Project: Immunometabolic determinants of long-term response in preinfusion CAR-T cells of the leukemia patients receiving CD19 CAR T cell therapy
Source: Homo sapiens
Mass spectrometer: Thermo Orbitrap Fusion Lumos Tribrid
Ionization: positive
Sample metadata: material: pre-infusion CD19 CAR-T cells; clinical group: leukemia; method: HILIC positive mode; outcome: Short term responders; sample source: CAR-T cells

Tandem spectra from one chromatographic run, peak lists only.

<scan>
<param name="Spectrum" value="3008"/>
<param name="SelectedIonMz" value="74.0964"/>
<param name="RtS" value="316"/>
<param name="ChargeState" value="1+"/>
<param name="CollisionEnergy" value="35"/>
<mz>74.0963</mz>
<RelativeIntensity>100</RelativeIntensity>
</scan>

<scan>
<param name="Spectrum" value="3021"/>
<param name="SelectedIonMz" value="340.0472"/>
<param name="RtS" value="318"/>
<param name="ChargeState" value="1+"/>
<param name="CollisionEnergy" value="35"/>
<mz>87.0442 111.0436 112.1257 330.6841</mz>
<RelativeIntensity>100 86 92 92</RelativeIntensity>
</scan>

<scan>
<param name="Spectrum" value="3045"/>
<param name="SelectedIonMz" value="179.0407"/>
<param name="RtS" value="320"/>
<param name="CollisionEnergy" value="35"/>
<mz>58.0012 103.8549 103.9641 115.9639 116.9719 120.0808 132.0780 137.1072</mz>
<RelativeIntensity>28 28 35 91 43 100 29 48</RelativeIntensity>
</scan>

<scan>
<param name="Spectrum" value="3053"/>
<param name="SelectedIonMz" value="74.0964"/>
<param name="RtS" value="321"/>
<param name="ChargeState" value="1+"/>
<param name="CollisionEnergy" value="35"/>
<mz>74.0965</mz>
<RelativeIntensity>100</RelativeIntensity>
</scan>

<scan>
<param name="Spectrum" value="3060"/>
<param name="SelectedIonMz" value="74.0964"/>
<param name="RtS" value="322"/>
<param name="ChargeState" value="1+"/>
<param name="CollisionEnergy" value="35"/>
<mz>50.7126 54.1982 62.6418 65.4365 70.5411 71.0574 71.2183 71.7423 74.0963</mz>
<RelativeIntensity>2 2 2 2 2 2 3 2 100</RelativeIntensity>
</scan>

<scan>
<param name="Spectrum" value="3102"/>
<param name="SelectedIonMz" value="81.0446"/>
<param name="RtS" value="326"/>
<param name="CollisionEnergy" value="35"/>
<mz>54.0338 62.9743</mz>
<RelativeIntensity>100 51</RelativeIntensity>
</scan>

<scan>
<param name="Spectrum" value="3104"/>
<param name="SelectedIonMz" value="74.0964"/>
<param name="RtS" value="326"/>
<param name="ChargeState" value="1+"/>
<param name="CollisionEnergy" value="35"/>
<mz>74.0600 74.0964</mz>
<RelativeIntensity>1 100</RelativeIntensity>
</scan>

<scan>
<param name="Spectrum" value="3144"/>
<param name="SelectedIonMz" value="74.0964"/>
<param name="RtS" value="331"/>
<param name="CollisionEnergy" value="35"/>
<mz>56.0495 74.0964</mz>
<RelativeIntensity>1 100</RelativeIntensity>
</scan>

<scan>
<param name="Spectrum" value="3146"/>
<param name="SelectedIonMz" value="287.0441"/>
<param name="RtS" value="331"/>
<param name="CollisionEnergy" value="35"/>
<mz>62.8087 63.6942 66.6908 66.7803 67.2140 72.6841 110.1293 126.0010 152.8970 178.2881</mz>
<RelativeIntensity>35 32 31 35 29 33 33 33 37 100</RelativeIntensity>
</scan>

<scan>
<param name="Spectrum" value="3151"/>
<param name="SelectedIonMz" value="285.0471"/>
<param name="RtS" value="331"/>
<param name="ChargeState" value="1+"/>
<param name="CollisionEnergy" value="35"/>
<mz>63.7095 73.0116 98.9462 130.8346 148.4181 158.2447 178.2820 201.3654 219.4502</mz>
<RelativeIntensity>26 22 21 24 29 26 100 25 24</RelativeIntensity>
</scan>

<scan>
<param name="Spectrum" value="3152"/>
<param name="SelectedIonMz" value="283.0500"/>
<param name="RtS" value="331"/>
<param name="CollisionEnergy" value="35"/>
<mz>64.1795 114.9993 149.5920 149.6026 149.6123 149.6221 149.6315 149.6418 178.2820 196.1980</mz>
<RelativeIntensity>79 69 68 92 97 93 67 69 100 69</RelativeIntensity>
</scan>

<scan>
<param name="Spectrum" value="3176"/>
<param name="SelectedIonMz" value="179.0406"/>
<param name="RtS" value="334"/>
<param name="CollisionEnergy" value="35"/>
<mz>102.0499 105.0696 115.9641 116.9718 120.0809</mz>
<RelativeIntensity>66 77 100 71 81</RelativeIntensity>
</scan>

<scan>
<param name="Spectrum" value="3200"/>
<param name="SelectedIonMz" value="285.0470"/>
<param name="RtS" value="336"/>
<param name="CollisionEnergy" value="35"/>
<mz>67.7611 75.2777 87.9510 115.4830 155.0580 178.2865 192.7537 204.6599</mz>
<RelativeIntensity>19 18 22 23 19 100 19 21</RelativeIntensity>
</scan>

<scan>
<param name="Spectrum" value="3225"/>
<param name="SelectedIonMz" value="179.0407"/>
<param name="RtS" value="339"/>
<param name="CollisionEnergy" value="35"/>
<mz>64.9196 84.9456 98.9610 101.9486 103.9636 115.9639 120.0809 133.0639 137.1071 138.9560</mz>
<RelativeIntensity>26 38 29 33 41 100 60 27 53 29</RelativeIntensity>
</scan>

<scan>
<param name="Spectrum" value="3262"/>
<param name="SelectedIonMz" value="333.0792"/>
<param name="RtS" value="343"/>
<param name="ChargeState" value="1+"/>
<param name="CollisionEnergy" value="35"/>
<mz>69.9654 229.9530 267.1988 274.7715 333.0797</mz>
<RelativeIntensity>2 2 2 2 100</RelativeIntensity>
</scan>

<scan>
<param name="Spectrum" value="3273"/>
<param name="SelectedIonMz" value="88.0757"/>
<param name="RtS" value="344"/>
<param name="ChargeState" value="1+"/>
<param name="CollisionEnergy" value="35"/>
<mz>70.0651 88.0757</mz>
<RelativeIntensity>42 100</RelativeIntensity>
</scan>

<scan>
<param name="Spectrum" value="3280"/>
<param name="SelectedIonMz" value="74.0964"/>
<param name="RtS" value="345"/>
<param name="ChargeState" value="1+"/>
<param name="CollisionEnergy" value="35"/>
<mz>56.0494 74.0964</mz>
<RelativeIntensity>1 100</RelativeIntensity>
</scan>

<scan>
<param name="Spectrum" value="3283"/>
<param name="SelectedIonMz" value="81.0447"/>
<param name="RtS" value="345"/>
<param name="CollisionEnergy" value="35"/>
<mz>53.0387 54.0339</mz>
<RelativeIntensity>57 100</RelativeIntensity>
</scan>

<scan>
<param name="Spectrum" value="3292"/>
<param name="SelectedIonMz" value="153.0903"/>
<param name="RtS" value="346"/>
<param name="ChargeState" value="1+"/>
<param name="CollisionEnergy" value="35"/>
<mz>59.0604</mz>
<RelativeIntensity>100</RelativeIntensity>
</scan>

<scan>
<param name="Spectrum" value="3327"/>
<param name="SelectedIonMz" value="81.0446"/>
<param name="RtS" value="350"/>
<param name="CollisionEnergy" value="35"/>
<mz>54.0339 58.9750 81.0446</mz>
<RelativeIntensity>100 39 54</RelativeIntensity>
</scan>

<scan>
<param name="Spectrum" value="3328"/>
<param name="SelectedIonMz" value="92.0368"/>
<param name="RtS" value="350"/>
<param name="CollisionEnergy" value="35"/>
<mz>70.1219 71.2954 71.4946</mz>
<RelativeIntensity>86 88 100</RelativeIntensity>
</scan>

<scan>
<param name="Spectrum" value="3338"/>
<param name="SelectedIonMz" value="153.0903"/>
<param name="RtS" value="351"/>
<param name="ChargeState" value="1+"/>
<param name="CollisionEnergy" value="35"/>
<mz>59.0604</mz>
<RelativeIntensity>100</RelativeIntensity>
</scan>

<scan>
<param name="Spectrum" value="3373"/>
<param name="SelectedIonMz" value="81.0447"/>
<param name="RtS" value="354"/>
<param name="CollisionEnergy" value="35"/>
<mz>52.9628 54.0338 79.0542 81.0446</mz>
<RelativeIntensity>35 100 34 52</RelativeIntensity>
</scan>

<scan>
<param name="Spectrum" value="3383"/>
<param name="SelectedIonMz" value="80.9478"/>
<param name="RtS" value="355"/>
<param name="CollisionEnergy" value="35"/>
<mz>53.0386 54.0338 62.0887 80.9479</mz>
<RelativeIntensity>100 97 41 58</RelativeIntensity>
</scan>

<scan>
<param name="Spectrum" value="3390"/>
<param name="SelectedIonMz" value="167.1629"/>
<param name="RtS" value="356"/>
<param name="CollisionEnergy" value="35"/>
<mz>79.0542 92.0575 94.0732 104.0576 108.0525 121.0842 121.1576 126.1365 132.0525 167.1632</mz>
<RelativeIntensity>2 2 3 20 2 100 10 3 2 21</RelativeIntensity>
</scan>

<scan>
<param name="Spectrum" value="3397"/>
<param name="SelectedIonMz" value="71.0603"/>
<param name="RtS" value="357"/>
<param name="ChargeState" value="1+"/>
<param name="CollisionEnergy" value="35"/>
<mz>50.7124 71.0603</mz>
<RelativeIntensity>19 100</RelativeIntensity>
</scan>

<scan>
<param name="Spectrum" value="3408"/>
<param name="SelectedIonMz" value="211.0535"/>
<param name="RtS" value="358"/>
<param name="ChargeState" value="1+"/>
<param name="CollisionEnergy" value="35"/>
<mz>106.9143 119.9572 134.9726 140.9559 151.1230 175.9698 193.1334 197.0896 203.2016 211.0537</mz>
<RelativeIntensity>3 5 3 2 7 3 6 3 3 100</RelativeIntensity>
</scan>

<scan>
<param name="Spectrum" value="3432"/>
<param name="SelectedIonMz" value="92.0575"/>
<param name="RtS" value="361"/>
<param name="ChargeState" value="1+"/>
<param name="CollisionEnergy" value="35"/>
<mz>52.1954 52.6171 66.0420 92.0576</mz>
<RelativeIntensity>7 6 16 100</RelativeIntensity>
</scan>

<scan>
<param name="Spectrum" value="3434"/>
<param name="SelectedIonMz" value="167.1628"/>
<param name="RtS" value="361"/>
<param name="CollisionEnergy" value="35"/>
<mz>79.0543 92.0577 94.0733 104.0577 108.0526 121.0844 132.0527 167.1633</mz>
<RelativeIntensity>2 1 3 20 2 100 2 2</RelativeIntensity>
</scan>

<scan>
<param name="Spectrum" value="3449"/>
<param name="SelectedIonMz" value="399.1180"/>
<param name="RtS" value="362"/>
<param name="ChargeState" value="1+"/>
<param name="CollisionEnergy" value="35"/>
<mz>205.9519 211.0538 211.1272 358.0316 399.1172</mz>
<RelativeIntensity>8 100 1 3 2</RelativeIntensity>
</scan>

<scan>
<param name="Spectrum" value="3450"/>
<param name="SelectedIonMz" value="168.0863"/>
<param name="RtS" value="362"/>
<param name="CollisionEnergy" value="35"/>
<mz>80.0576 93.0609 94.0733 95.0766 104.0577 105.0611 109.0559 121.0844 122.0876 133.0560</mz>
<RelativeIntensity>1 1 1 2 4 19 2 15 100 3</RelativeIntensity>
</scan>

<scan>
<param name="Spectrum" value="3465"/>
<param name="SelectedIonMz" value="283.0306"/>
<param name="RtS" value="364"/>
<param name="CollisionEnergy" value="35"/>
<mz>111.5975 120.5831 125.3984 132.4620 161.3925 168.0038 177.0041 178.2860 193.2764 269.9587</mz>
<RelativeIntensity>38 39 36 35 39 59 42 100 35 39</RelativeIntensity>
</scan>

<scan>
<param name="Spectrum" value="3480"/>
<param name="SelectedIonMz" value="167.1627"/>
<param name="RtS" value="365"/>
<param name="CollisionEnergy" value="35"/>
<mz>79.0541 92.0575 94.0732 104.0575 108.0524 121.0841 121.1575 132.0524 167.1631</mz>
<RelativeIntensity>2 1 3 20 2 100 2 2 4</RelativeIntensity>
</scan>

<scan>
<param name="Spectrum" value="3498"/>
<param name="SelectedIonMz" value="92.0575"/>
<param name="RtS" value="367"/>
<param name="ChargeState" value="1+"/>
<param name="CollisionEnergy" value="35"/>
<mz>50.7114 50.7127 57.8106 58.7872 60.1849 62.4970 65.0386 66.0419 85.2631 92.0575</mz>
<RelativeIntensity>7 9 5 5 5 6 11 22 6 100</RelativeIntensity>
</scan>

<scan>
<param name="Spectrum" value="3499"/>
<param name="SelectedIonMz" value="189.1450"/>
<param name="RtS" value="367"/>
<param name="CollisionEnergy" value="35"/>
<mz>70.0649 87.0439 158.0282 170.1279 171.0583 171.1342 189.1455</mz>
<RelativeIntensity>51 100 40 49 79 93 92</RelativeIntensity>
</scan>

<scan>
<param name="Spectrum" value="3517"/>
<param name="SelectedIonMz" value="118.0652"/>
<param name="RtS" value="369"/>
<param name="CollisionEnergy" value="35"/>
<mz>58.0651 59.0729 77.0385 86.0965 95.0491 105.0448 118.0653</mz>
<RelativeIntensity>100 67 2 2 5 2 5</RelativeIntensity>
</scan>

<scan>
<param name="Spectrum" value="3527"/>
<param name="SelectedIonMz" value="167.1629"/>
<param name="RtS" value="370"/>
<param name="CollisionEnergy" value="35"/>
<mz>79.0542 92.0576 94.0732 104.0576 108.0525 121.0843 121.1576 126.1366 132.0526 167.1633</mz>
<RelativeIntensity>2 1 3 21 2 100 8 1 2 16</RelativeIntensity>
</scan>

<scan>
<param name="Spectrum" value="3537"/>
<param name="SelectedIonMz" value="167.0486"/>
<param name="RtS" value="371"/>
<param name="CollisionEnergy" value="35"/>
<mz>79.0542 92.0575 94.0732 104.0576 108.0526 109.1100 121.0842 121.1576 126.1366 132.0526</mz>
<RelativeIntensity>2 1 3 18 2 2 100 12 2 2</RelativeIntensity>
</scan>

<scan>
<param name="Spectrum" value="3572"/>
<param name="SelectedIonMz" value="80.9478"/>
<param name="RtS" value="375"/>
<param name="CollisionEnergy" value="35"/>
<mz>53.0386 54.0338 62.0887 79.0542 80.9479</mz>
<RelativeIntensity>82 100 46 48 59</RelativeIntensity>
</scan>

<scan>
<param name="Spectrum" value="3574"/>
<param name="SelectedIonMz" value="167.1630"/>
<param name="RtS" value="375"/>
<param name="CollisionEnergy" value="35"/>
<mz>79.0542 92.0575 94.0732 104.0576 108.0526 121.0843 121.1576 126.1366 132.0526 167.1633</mz>
<RelativeIntensity>2 1 3 20 2 100 12 2 2 24</RelativeIntensity>
</scan>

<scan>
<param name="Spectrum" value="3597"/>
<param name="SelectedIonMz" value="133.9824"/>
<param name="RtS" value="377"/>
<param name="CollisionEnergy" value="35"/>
<mz>53.0578 62.9817 86.0965 93.0445 106.0652 107.0604 133.9822</mz>
<RelativeIntensity>31 100 33 37 39 34 38</RelativeIntensity>
</scan>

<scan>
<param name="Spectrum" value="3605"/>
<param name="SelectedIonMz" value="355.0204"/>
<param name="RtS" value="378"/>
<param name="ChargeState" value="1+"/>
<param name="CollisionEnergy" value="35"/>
<mz>62.9817 189.0051 211.0534 355.0208</mz>
<RelativeIntensity>2 100 1 82</RelativeIntensity>
</scan>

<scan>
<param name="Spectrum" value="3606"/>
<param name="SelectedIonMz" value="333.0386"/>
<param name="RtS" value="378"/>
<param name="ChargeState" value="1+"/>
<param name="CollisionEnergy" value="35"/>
<mz>62.9817 167.0230 189.0051 228.9978 333.0390</mz>
<RelativeIntensity>4 2 100 31 19</RelativeIntensity>
</scan>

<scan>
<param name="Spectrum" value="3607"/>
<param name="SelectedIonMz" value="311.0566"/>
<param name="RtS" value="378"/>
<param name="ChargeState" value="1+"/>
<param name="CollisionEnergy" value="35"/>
<mz>62.9816 167.0230 189.0051</mz>
<RelativeIntensity>2 2 100</RelativeIntensity>
</scan>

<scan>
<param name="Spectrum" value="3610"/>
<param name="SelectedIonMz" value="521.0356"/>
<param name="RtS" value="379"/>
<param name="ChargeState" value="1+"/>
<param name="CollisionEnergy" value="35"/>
<mz>189.0051 355.0209 521.0363</mz>
<RelativeIntensity>100 11 68</RelativeIntensity>
</scan>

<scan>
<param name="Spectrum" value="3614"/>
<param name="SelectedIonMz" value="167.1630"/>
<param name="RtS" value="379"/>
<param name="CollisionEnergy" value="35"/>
<mz>62.9817 79.0542 92.0576 94.0732 104.0576 108.0525 121.0842 121.1577 132.0525 167.1632</mz>
<RelativeIntensity>8 2 1 3 22 2 100 5 2 10</RelativeIntensity>
</scan>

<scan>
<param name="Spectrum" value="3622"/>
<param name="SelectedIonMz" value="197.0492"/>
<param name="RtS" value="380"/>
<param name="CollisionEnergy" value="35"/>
<mz>62.9816 70.9956 134.0456 137.1074 152.9139 179.0388 179.1181 197.0495</mz>
<RelativeIntensity>5 2 5 6 2 4 7 100</RelativeIntensity>
</scan>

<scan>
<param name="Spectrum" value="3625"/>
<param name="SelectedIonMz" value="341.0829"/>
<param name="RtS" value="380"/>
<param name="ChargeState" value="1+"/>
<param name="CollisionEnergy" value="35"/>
<mz>62.9818 189.0051 197.0493 219.0314</mz>
<RelativeIntensity>1 100 2 61</RelativeIntensity>
</scan>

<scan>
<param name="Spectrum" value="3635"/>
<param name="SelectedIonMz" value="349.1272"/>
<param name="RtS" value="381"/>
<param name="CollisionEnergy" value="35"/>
<mz>179.0395 197.0495</mz>
<RelativeIntensity>1 100</RelativeIntensity>
</scan>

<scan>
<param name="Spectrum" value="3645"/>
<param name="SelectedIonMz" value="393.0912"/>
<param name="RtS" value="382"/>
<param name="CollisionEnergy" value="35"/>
<mz>125.0962 197.0495 219.0315 393.0919</mz>
<RelativeIntensity>2 79 100 63</RelativeIntensity>
</scan>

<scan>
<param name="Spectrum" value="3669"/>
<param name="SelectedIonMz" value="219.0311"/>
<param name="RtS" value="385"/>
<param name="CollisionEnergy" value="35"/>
<mz>56.9489 180.0782 199.8568 219.0314</mz>
<RelativeIntensity>2 2 2 100</RelativeIntensity>
</scan>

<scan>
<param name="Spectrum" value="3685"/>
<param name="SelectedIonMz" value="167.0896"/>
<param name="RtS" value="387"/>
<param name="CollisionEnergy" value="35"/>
<mz>62.9817 79.0542 92.0576 94.0732 104.0576 108.0526 121.0842 126.0222 132.0527 167.0898</mz>
<RelativeIntensity>3 2 2 3 24 1 100 3 2 3</RelativeIntensity>
</scan>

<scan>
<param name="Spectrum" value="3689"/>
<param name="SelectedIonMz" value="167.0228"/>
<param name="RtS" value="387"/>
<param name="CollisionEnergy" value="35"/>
<mz>62.9817 79.0541 92.0574 94.0732 104.0576 108.0526 121.0841 126.0221 132.0525 167.0229</mz>
<RelativeIntensity>3 2 1 3 22 1 100 3 2 2</RelativeIntensity>
</scan>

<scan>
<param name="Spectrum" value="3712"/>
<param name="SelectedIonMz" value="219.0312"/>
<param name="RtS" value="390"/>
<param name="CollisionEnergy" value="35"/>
<mz>78.9876 99.0697 219.0317</mz>
<RelativeIntensity>6 6 100</RelativeIntensity>
</scan>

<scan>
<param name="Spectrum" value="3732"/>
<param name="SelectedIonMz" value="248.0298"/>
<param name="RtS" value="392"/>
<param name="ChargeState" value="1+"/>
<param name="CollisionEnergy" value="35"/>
<mz>70.0161 75.9398 88.9094 152.0023</mz>
<RelativeIntensity>91 81 98 100</RelativeIntensity>
</scan>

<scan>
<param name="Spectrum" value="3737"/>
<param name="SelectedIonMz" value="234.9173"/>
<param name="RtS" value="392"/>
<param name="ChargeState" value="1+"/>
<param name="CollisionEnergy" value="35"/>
<mz>136.9403</mz>
<RelativeIntensity>100</RelativeIntensity>
</scan>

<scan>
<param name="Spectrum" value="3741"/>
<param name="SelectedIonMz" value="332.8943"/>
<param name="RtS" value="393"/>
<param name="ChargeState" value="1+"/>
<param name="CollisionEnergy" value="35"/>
<mz>136.9402 234.9177</mz>
<RelativeIntensity>100 6</RelativeIntensity>
</scan>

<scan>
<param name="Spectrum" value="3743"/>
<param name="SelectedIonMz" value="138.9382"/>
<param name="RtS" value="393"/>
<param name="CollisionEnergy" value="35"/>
<mz>83.0603 94.9295 109.0760 111.0551 121.0397 121.0886 123.0916 124.0998</mz>
<RelativeIntensity>100 96 40 42 51 34 36 42</RelativeIntensity>
</scan>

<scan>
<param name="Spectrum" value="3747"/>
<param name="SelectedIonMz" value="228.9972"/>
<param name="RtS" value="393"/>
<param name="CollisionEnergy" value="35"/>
<mz>57.6341 73.1931 73.2740 94.6148 117.7952 169.9230 178.2865 195.5769 228.9975</mz>
<RelativeIntensity>13 12 13 15 13 14 100 14 36</RelativeIntensity>
</scan>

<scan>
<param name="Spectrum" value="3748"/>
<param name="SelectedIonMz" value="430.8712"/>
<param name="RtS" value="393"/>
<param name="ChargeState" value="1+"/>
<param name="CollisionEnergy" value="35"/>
<mz>136.9403 234.9178 332.8953</mz>
<RelativeIntensity>100 58 1</RelativeIntensity>
</scan>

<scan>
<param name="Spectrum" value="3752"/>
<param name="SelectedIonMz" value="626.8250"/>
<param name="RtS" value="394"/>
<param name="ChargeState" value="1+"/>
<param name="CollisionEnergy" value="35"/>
<mz>136.9404 234.9178 332.8951 430.8723</mz>
<RelativeIntensity>100 74 52 1</RelativeIntensity>
</scan>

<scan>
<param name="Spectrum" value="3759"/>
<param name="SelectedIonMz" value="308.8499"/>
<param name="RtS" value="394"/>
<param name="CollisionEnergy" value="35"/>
<mz>112.8958 136.9404</mz>
<RelativeIntensity>100 9</RelativeIntensity>
</scan>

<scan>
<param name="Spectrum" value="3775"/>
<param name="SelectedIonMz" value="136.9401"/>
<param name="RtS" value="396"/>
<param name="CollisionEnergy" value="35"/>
<mz>94.0652 119.0354 120.0385 120.8406 136.9402</mz>
<RelativeIntensity>41 100 63 29 32</RelativeIntensity>
</scan>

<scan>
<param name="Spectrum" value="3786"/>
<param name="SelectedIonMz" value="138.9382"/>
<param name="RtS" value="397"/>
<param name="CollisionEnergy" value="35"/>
<mz>56.9647 82.0523 83.0603 94.9297 97.0648 97.0760 113.0347 121.0395 123.0915 124.0993</mz>
<RelativeIntensity>53 39 80 69 45 39 38 100 100 51</RelativeIntensity>
</scan>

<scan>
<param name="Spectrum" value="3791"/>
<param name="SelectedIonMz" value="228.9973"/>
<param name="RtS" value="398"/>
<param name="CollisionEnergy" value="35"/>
<mz>72.0648 94.0292 152.9249 205.9878</mz>
<RelativeIntensity>55 58 69 100</RelativeIntensity>
</scan>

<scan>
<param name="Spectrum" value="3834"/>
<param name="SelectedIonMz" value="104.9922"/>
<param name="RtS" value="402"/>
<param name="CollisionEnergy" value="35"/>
<mz>58.0651 59.0685 64.0158 95.0491</mz>
<RelativeIntensity>100 20 34 13</RelativeIntensity>
</scan>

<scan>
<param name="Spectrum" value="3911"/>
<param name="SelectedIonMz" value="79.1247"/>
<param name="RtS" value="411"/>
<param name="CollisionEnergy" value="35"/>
<mz>50.3741 50.7121 59.0682 60.0746 60.0856 61.0823 61.0918 62.0885 62.0981 79.1246</mz>
<RelativeIntensity>3 6 8 6 3 44 80 13 13 100</RelativeIntensity>
</scan>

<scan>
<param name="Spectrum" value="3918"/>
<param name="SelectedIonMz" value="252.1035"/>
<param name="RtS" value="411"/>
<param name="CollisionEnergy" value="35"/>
<mz>127.9561 145.9669 163.9773 170.1006 187.9775 205.9880 210.9935 223.0750 229.0040 252.1018</mz>
<RelativeIntensity>33 81 44 100 100 95 22 10 18 9</RelativeIntensity>
</scan>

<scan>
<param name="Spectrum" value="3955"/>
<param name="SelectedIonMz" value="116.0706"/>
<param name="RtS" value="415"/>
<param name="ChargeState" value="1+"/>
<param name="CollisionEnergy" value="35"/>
<mz>70.0650 116.0706</mz>
<RelativeIntensity>100 22</RelativeIntensity>
</scan>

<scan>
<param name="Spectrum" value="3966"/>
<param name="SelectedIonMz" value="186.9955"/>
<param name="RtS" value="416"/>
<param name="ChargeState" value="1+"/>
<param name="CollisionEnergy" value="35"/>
<mz>104.9924</mz>
<RelativeIntensity>100</RelativeIntensity>
</scan>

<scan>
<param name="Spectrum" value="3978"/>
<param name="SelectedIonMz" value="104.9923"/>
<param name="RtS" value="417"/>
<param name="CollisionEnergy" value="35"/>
<mz>53.9685 58.0651 64.0157 78.8694 104.9923</mz>
<RelativeIntensity>10 13 100 10 33</RelativeIntensity>
</scan>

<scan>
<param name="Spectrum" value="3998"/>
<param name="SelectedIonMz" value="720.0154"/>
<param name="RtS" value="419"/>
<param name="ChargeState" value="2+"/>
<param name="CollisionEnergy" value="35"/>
<mz>186.9958 268.9992 270.0023 351.0024 433.0057 434.0090 515.0089 516.0123 597.0121 679.0153</mz>
<RelativeIntensity>50 100 5 8 38 3 34 4 8 5</RelativeIntensity>
</scan>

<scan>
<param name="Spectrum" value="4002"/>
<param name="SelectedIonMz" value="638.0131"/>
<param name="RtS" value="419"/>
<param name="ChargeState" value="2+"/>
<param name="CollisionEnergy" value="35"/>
<mz>186.9958 268.9991 270.0025 351.0022 433.0056 434.0090 515.0087 516.0121 597.0116 679.0146</mz>
<RelativeIntensity>60 100 5 8 36 3 25 3 4 2</RelativeIntensity>
</scan>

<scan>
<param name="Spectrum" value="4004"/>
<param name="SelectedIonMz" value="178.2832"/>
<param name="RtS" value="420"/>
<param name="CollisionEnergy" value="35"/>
<mz>129.0142 136.0617 161.0115 163.9928</mz>
<RelativeIntensity>33 100 30 31</RelativeIntensity>
</scan>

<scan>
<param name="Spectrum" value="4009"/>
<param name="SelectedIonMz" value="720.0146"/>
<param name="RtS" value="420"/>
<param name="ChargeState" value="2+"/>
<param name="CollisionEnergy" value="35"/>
<mz>186.9958 228.9841 268.9991 270.0021 351.0023 433.0056 515.0087 516.0122 597.0118 679.0151</mz>
<RelativeIntensity>53 5 100 6 8 37 33 4 8 5</RelativeIntensity>
</scan>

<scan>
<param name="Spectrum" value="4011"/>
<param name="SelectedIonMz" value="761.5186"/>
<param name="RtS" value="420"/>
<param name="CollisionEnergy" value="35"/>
<mz>104.9924 186.9958 187.9991 268.9992 270.0024 351.0023 433.0057 434.0092 515.0088 516.0123</mz>
<RelativeIntensity>37 75 3 100 6 9 45 5 19 3</RelativeIntensity>
</scan>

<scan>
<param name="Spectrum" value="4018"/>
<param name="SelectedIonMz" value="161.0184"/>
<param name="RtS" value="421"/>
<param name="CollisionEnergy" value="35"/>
<mz>72.0444 72.8751 116.0707 161.0188</mz>
<RelativeIntensity>80 30 100 68</RelativeIntensity>
</scan>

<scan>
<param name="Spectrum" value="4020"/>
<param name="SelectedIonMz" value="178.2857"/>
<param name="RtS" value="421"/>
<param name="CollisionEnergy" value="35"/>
<mz>127.8921 136.0619 138.9139 146.8621</mz>
<RelativeIntensity>29 100 30 27</RelativeIntensity>
</scan>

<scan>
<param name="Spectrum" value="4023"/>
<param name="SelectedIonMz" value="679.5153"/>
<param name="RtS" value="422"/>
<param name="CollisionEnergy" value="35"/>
<mz>104.9924 186.9957 187.9991 268.9990 270.0021 351.0020 433.0052 434.0087 515.0083 516.0115</mz>
<RelativeIntensity>46 68 2 100 5 13 51 5 10 1</RelativeIntensity>
</scan>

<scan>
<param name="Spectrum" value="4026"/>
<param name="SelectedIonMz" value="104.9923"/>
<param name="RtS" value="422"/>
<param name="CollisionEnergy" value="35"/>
<mz>50.7118 53.8156 64.0157 89.3799 94.2007 96.1579 96.8455 104.9923</mz>
<RelativeIntensity>30 15 100 17 16 15 17 36</RelativeIntensity>
</scan>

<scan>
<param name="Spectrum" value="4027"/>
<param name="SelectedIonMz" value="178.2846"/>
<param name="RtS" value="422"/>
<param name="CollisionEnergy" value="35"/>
<mz>105.0055 136.0616</mz>
<RelativeIntensity>32 100</RelativeIntensity>
</scan>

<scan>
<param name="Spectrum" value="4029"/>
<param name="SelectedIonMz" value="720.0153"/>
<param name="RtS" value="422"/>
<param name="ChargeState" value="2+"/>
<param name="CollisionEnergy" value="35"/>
<mz>186.9958 228.9840 268.9991 270.0023 351.0022 392.9905 433.0054 434.0088 515.0085 516.0118</mz>
<RelativeIntensity>52 21 100 20 7 10 32 13 26 13</RelativeIntensity>
</scan>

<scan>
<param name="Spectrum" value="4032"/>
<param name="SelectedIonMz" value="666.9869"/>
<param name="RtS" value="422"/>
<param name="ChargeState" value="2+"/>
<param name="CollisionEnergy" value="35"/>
<mz>186.9958 244.9446 268.9991 284.9372 326.9480 366.9405 448.9439 530.9473 758.9460 840.9494</mz>
<RelativeIntensity>87 31 100 40 27 36 38 32 26 30</RelativeIntensity>
</scan>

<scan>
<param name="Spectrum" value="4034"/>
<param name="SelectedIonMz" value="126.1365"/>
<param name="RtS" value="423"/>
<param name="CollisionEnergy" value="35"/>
<mz>61.0919 62.0886 108.0448 126.1365</mz>
<RelativeIntensity>33 100 13 54</RelativeIntensity>
</scan>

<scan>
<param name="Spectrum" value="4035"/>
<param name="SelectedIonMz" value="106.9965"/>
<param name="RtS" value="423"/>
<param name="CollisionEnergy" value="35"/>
<mz>58.0717 58.9878 70.0552 91.0542</mz>
<RelativeIntensity>60 59 64 100</RelativeIntensity>
</scan>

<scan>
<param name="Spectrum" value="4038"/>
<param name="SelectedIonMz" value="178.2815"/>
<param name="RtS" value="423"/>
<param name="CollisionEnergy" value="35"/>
<mz>84.0589 89.9132 93.9719 136.0618</mz>
<RelativeIntensity>17 16 16 100</RelativeIntensity>
</scan>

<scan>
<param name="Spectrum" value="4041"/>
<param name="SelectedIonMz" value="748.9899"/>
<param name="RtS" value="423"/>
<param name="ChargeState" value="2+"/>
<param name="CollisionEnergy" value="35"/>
<mz>186.9957 266.9266 268.9990 448.9439 530.9473 594.9401 676.9427 840.9496 922.9521 1004.9555</mz>
<RelativeIntensity>79 22 100 27 24 28 22 25 28 20</RelativeIntensity>
</scan>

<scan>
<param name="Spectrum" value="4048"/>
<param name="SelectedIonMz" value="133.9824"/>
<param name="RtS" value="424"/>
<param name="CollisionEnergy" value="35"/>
<mz>62.9818 133.9826</mz>
<RelativeIntensity>100 34</RelativeIntensity>
</scan>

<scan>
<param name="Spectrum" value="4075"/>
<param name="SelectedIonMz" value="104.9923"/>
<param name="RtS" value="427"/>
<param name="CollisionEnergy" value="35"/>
<mz>64.0156 83.9474 84.0643</mz>
<RelativeIntensity>100 15 14</RelativeIntensity>
</scan>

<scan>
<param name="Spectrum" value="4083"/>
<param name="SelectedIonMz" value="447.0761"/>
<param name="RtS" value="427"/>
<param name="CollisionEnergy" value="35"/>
<mz>104.9923 118.9716 283.0704 365.0739</mz>
<RelativeIntensity>1 2 100 4</RelativeIntensity>
</scan>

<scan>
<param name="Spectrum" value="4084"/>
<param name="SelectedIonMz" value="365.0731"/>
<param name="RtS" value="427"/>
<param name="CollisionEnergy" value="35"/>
<mz>104.9923 283.0704</mz>
<RelativeIntensity>1 100</RelativeIntensity>
</scan>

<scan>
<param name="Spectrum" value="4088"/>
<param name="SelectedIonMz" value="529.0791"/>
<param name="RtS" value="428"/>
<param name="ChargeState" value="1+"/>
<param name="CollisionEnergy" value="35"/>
<mz>104.9925 283.0705 365.0736 447.0771</mz>
<RelativeIntensity>1 100 13 10</RelativeIntensity>
</scan>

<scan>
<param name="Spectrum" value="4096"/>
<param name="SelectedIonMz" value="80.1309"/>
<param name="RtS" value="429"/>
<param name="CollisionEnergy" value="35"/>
<mz>53.0386 60.0746 61.0918 62.0886</mz>
<RelativeIntensity>9 23 6 100</RelativeIntensity>
</scan>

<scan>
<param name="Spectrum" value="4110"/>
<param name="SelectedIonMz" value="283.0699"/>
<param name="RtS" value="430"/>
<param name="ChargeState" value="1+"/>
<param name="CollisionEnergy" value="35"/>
<mz>118.9716 152.9595 239.0439 283.0703</mz>
<RelativeIntensity>1 1 1 100</RelativeIntensity>
</scan>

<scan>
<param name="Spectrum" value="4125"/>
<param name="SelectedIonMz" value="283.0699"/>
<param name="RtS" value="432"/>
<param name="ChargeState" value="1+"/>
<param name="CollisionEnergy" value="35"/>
<mz>63.5150 68.7227 70.7173 113.5180 137.6643 152.6142 178.2842 184.8183 192.8947 256.6924</mz>
<RelativeIntensity>44 41 40 44 48 43 100 43 41 46</RelativeIntensity>
</scan>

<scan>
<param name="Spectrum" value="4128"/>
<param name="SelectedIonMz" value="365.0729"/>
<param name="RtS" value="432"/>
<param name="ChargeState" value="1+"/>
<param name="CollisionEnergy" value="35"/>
<mz>283.0703 324.0969</mz>
<RelativeIntensity>100 1</RelativeIntensity>
</scan>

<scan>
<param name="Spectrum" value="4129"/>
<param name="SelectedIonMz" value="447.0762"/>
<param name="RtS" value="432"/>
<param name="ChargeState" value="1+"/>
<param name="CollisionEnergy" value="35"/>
<mz>283.0705 365.0737</mz>
<RelativeIntensity>100 3</RelativeIntensity>
</scan>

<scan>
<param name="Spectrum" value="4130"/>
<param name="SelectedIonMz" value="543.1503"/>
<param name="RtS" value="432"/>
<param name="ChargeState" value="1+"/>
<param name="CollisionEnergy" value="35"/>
<mz>283.0704 422.8272 464.8370 543.1518</mz>
<RelativeIntensity>100 1 1 30</RelativeIntensity>
</scan>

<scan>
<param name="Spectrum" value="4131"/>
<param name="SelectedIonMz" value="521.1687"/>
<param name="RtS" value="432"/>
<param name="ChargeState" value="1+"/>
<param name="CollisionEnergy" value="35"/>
<mz>261.0884 283.0704 460.8120 521.1691</mz>
<RelativeIntensity>5 100 2 10</RelativeIntensity>
</scan>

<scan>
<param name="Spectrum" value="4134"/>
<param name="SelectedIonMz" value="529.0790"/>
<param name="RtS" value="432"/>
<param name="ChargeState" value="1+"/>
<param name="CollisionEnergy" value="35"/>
<mz>283.0706 365.0739 447.0774</mz>
<RelativeIntensity>100 16 11</RelativeIntensity>
</scan>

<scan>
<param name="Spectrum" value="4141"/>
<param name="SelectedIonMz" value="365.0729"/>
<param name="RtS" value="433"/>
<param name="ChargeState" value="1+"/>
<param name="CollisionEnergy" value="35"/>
<mz>283.0707 284.0738 285.0659 324.9217</mz>
<RelativeIntensity>23 100 1 2</RelativeIntensity>
</scan>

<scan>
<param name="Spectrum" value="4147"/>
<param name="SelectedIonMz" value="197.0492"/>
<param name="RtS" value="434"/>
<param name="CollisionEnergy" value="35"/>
<mz>90.8814 125.1409 132.9581 134.0458 137.1076 138.1178 172.1373 179.0387 197.0494</mz>
<RelativeIntensity>5 5 5 4 4 4 4 6 100</RelativeIntensity>
</scan>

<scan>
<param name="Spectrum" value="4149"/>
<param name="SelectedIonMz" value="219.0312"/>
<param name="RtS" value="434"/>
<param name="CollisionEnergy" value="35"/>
<mz>54.8275 86.8498 105.7448 155.4837 173.5769 178.2865 183.7328 192.3539 196.5411 219.0317</mz>
<RelativeIntensity>4 4 3 4 4 7 3 4 3 100</RelativeIntensity>
</scan>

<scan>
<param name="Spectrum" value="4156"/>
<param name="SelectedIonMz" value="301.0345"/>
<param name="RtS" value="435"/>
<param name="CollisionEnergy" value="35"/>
<mz>149.5934 149.6011 149.6142 149.6231 149.6340 151.7539 154.5242 167.6918 219.0316 261.0884</mz>
<RelativeIntensity>2 3 3 3 3 2 3 3 100 5</RelativeIntensity>
</scan>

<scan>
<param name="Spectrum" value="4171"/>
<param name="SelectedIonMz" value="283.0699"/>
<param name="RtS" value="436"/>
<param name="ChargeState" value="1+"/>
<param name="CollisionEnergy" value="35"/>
<mz>152.9594 239.0442 283.0705</mz>
<RelativeIntensity>1 1 100</RelativeIntensity>
</scan>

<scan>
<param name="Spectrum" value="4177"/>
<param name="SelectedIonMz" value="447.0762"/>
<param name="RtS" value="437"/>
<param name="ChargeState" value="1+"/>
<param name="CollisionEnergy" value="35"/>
<mz>178.2866 283.0705 365.0738</mz>
<RelativeIntensity>1 100 3</RelativeIntensity>
</scan>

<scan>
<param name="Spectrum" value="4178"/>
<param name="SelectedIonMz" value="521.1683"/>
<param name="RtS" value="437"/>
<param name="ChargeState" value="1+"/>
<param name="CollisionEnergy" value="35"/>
<mz>261.0884 283.0705 460.8124 521.1694</mz>
<RelativeIntensity>5 100 3 8</RelativeIntensity>
</scan>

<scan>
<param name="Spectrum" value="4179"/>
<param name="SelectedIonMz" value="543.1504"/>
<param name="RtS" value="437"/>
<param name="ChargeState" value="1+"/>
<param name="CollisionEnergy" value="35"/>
<mz>283.0704 543.1516</mz>
<RelativeIntensity>100 32</RelativeIntensity>
</scan>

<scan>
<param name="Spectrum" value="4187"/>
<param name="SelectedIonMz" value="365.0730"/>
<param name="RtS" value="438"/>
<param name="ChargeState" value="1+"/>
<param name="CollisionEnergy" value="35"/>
<mz>283.0705 324.0973</mz>
<RelativeIntensity>100 1</RelativeIntensity>
</scan>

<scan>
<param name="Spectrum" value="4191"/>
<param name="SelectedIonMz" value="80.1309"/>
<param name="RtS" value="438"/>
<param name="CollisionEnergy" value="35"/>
<mz>53.0386 60.0746 62.0887</mz>
<RelativeIntensity>18 32 100</RelativeIntensity>
</scan>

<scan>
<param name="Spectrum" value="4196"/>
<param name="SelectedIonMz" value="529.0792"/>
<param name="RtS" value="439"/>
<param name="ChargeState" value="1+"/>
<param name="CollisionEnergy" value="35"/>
<mz>283.0703 365.0738 447.0768</mz>
<RelativeIntensity>100 9 9</RelativeIntensity>
</scan>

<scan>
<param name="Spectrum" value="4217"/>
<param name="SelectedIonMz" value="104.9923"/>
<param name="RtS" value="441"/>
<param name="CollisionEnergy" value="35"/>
<mz>58.0651 64.0158 66.9271</mz>
<RelativeIntensity>74 100 13</RelativeIntensity>
</scan>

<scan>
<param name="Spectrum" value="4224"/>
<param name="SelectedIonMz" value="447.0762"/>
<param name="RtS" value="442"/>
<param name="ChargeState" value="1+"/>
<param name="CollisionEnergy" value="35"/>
<mz>283.0705 365.0735</mz>
<RelativeIntensity>100 3</RelativeIntensity>
</scan>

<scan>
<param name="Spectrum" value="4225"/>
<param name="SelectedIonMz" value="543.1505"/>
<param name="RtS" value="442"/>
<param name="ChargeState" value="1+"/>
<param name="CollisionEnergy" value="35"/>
<mz>283.0703 543.1514</mz>
<RelativeIntensity>100 31</RelativeIntensity>
</scan>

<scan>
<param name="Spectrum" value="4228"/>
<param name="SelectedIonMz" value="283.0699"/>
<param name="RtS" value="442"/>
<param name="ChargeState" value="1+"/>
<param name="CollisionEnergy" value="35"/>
<mz>152.9594 239.0442 283.0705</mz>
<RelativeIntensity>1 1 100</RelativeIntensity>
</scan>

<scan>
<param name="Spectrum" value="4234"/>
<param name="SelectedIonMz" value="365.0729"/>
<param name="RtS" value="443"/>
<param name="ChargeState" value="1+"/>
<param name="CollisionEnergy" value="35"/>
<mz>283.0704</mz>
<RelativeIntensity>100</RelativeIntensity>
</scan>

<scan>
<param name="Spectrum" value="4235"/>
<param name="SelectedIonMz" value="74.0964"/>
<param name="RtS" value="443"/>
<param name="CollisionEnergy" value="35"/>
<mz>56.0495 74.0964</mz>
<RelativeIntensity>1 100</RelativeIntensity>
</scan>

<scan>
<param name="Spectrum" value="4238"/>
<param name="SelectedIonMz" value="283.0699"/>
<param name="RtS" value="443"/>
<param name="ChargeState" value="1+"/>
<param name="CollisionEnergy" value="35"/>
<mz>59.3575 106.1147 129.9382 147.7840 149.5906 149.6109 149.6208 149.6420 178.2850 239.1073</mz>
<RelativeIntensity>35 32 33 34 38 40 44 42 58 100</RelativeIntensity>
</scan>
